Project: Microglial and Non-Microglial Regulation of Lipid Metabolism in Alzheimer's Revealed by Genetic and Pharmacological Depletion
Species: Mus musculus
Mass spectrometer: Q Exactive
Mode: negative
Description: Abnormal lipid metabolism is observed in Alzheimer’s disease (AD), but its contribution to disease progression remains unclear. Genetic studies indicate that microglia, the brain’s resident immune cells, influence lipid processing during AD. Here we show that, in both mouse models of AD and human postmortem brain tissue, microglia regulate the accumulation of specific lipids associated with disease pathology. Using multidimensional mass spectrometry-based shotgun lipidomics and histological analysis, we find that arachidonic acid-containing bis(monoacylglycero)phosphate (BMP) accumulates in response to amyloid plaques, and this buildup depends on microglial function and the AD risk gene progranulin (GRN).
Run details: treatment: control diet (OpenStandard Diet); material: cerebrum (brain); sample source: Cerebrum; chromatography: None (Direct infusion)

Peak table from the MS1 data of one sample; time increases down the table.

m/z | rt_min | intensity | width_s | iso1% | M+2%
623.350 | 2.84 | 1.1e4 | 7 | - | -
793.505 | 2.84 | 1.1e4 | 10 | - | -
817.932 | 2.85 | 1.4e4 | 10 | - | -
604.948 | 2.85 | 1.3e4 | 13 | - | -
825.452 | 2.87 | 1.4e4 | 41 | - | -
893.534 | 2.87 | 1.1e4 | 11 | - | -
674.944 | 2.87 | 9.7e3 | 10 | - | -
984.935 | 2.88 | 9.7e3 | 3 | - | -
796.511 | 2.89 | 1.2e4 | 19 | - | -
601.513 | 2.89 | 1.2e4 | 53 | - | -
766.513 | 2.89 | 1.1e4 | 5 | - | -
820.947 | 2.89 | 1.0e4 | 15 | - | -
752.846 | 2.89 | 1.0e4 | 8 | - | -
796.445 | 2.89 | 1.0e4 | 6 | - | -
704.958 | 2.89 | 9.2e3 | 4 | - | -
625.292 | 2.90 | 1.3e4 | 46 | - | -
860.432 | 2.90 | 1.3e4 | 14 | - | -
725.257 | 2.90 | 1.2e4 | 8 | - | -
986.932 | 2.90 | 1.2e4 | 8 | - | -
709.340 | 2.90 | 9.8e3 | 4 | - | -
686.855 | 2.90 | 9.2e3 | 17 | - | -
867.929 | 2.90 | 9.0e3 | 4 | - | -
940.946 | 2.90 | 8.7e3 | 8 | - | -
861.942 | 2.90 | 7.4e3 | 3 | - | -
796.558 | 2.90 | 1.3e4 | 8 | - | -
598.494 | 2.90 | 1.2e4 | 73 | - | -
892.423 | 2.90 | 1.2e4 | 4 | - | -
607.359 | 2.90 | 1.1e4 | 19 | - | -
757.382 | 2.90 | 1.1e4 | 3 | - | -
973.833 | 2.90 | 9.8e3 | 15 | - | -
840.562 | 2.90 | 9.4e3 | 10 | - | -
818.950 | 2.90 | 9.1e3 | 6 | - | -
593.951 | 2.90 | 8.6e3 | 9 | - | -
880.509 | 2.91 | 1.4e4 | 82 | - | -
773.491 | 2.91 | 9.5e3 | 4 | - | -
921.927 | 2.91 | 7.8e3 | 6 | - | -
720.953 | 2.92 | 1.4e4 | 26 | - | -
724.264 | 2.92 | 1.3e4 | 74 | - | -
595.231 | 2.92 | 1.1e4 | 5 | - | -
600.943 | 2.92 | 1.1e4 | 7 | - | -
918.945 | 2.92 | 1.1e4 | 12 | - | -
879.498 | 2.92 | 1.1e4 | 14 | - | -
857.928 | 2.92 | 1.1e4 | 3 | - | -
761.898 | 2.92 | 1.0e4 | 8 | - | -
760.985 | 2.93 | 1.2e4 | 10 | - | -
728.009 | 2.93 | 1.1e4 | 6 | - | -
806.495 | 2.93 | 1.1e4 | 18 | - | -
846.526 | 2.93 | 8.8e3 | 4 | - | -
557.380 | 2.94 | 1.2e4 | 19 | - | -
883.923 | 2.94 | 1.2e4 | 11 | - | -
779.576 | 2.94 | 1.1e4 | 9 | - | -
604.965 | 2.94 | 1.1e4 | 3 | - | -
840.952 | 2.94 | 1.0e4 | 12 | - | -
872.838 | 2.94 | 1.0e4 | 20 | - | -
683.324 | 2.94 | 9.3e3 | 10 | - | -
953.614 | 2.94 | 8.5e3 | 5 | - | -
860.589 | 2.94 | 7.9e3 | 4 | - | -
713.370 | 2.95 | 1.3e4 | 12 | - | -
735.478 | 2.95 | 1.1e4 | 24 | - | -
659.445 | 2.95 | 1.0e4 | 34 | - | -
628.909 | 2.95 | 1.0e4 | 20 | - | -
992.416 | 2.96 | 1.5e4 | 34 | - | -
620.959 | 2.96 | 1.5e4 | 34 | - | -
943.423 | 2.96 | 1.4e4 | 21 | - | -
624.298 | 2.96 | 1.4e4 | 76 | - | -
958.789 | 2.96 | 1.3e4 | 15 | - | -
893.426 | 2.96 | 1.2e4 | 3 | - | -
886.920 | 2.97 | 1.1e4 | 14 | - | -
957.921 | 2.98 | 1.4e4 | 18 | - | -
908.939 | 2.99 | 1.3e4 | 4 | - | -
700.936 | 2.99 | 1.2e4 | 7 | - | -
746.486 | 2.99 | 1.1e4 | 6 | - | -
893.443 | 2.99 | 1.1e4 | 6 | - | -
822.539 | 2.99 | 9.9e3 | 5 | - | -
623.350 | 2.99 | 9.5e3 | 20 | - | -
695.359 | 2.99 | 7.5e3 | 2 | - | -
850.926 | 3.00 | 1.2e4 | 7 | - | -
658.938 | 3.01 | 1.5e4 | 6 | - | -
890.949 | 3.01 | 7.6e3 | 9 | - | -
817.932 | 3.02 | 1.3e4 | 5 | - | -
874.928 | 3.02 | 1.2e4 | 6 | - | -
702.469 | 3.02 | 1.2e4 | 7 | - | -
961.936 | 3.02 | 1.1e4 | 16 | - | -
678.906 | 3.02 | 1.1e4 | 9 | - | -
971.765 | 3.02 | 1.0e4 | 20 | - | -
849.638 | 3.02 | 7.2e3 | 5 | - | -
824.572 | 3.03 | 1.3e4 | 8 | - | -
742.955 | 3.03 | 1.2e4 | 15 | - | -
595.913 | 3.03 | 1.1e4 | 9 | - | -
907.924 | 3.03 | 1.1e4 | 19 | - | -
560.959 | 3.03 | 1.1e4 | 9 | - | -
850.521 | 3.03 | 1.0e4 | 9 | - | -
766.513 | 3.03 | 1.0e4 | 3 | - | -
729.560 | 3.03 | 9.2e3 | 3 | - | -
593.951 | 3.03 | 8.5e3 | 6 | - | -
874.955 | 3.03 | 8.5e3 | 4 | - | -
853.843 | 3.03 | 8.4e3 | 9 | - | -
607.359 | 3.03 | 8.3e3 | 2 | - | -
683.324 | 3.04 | 9.2e3 | 9 | - | -
661.544 | 3.05 | 1.4e4 | 27 | - | -
